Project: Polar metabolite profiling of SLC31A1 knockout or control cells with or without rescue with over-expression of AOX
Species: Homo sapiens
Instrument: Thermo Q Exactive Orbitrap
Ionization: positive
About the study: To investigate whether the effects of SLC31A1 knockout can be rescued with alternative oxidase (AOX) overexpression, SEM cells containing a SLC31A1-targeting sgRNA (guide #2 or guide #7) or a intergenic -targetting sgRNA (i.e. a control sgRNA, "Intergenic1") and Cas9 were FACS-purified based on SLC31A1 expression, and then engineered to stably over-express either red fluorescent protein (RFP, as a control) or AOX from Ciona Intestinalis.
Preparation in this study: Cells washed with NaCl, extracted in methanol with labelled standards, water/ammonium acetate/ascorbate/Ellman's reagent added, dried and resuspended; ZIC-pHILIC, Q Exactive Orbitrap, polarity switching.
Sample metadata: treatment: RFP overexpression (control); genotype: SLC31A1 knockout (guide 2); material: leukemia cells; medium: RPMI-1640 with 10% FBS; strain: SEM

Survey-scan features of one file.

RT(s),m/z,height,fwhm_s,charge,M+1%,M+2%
316,402.095,5.2e4,31,-,-,-
316,274.092,5.1e4,74,-,-,-
316,535.092,4.2e4,24,-,-,-
316,385.087,4.0e4,16,-,-,-
316,629.992,3.7e4,19,-,-,-
316,301.041,3.5e4,21,-,-,-
316,267.098,3.4e4,24,-,-,-
316,734.565,3.2e4,19,-,-,-
316,145.061,2.9e4,27,-,-,-
318,206.102,2.4e5,34,-,-,-
318,163.071,1.7e5,24,-,-,-
318,459.069,1.3e5,49,-,-,-
318,173.128,1.0e5,47,-,-,-
318,164.055,9.3e4,21,-,-,-
318,134.106,7.0e4,49,-,-,-
318,323.086,6.6e4,30,-,-,-
318,117.085,4.7e4,27,-,-,-
318,197.045,4.5e4,25,-,-,-
318,211.169,4.4e4,16,-,-,-
318,136.076,4.0e4,25,-,-,-
318,114.055,3.7e4,44,-,-,-
318,332.097,3.5e4,15,-,-,-
318,132.142,3.5e4,12,-,-,-
318,245.194,3.4e4,47,-,-,-
318,140.126,3.2e4,13,-,-,-
318,403.304,2.9e4,18,-,-,-
319,138.116,3.2e5,47,-,-,-
319,366.074,1.6e5,21,-,-,-
319,216.098,1.3e5,21,-,-,-
319,316.101,9.9e4,49,-,-,-
319,288.107,7.7e4,53,-,-,-
319,180.146,7.6e4,49,-,-,-
319,245.113,5.0e4,58,-,-,-
319,198.149,4.0e4,50,-,-,-
319,294.054,3.3e4,19,-,-,-
319,217.107,3.3e4,12,-,-,-
319,305.133,3.2e4,21,-,-,-
321,491.982,1.5e5,152,-,-,-
321,215.055,1.4e5,30,-,-,-
321,362.079,1.2e5,55,-,-,-
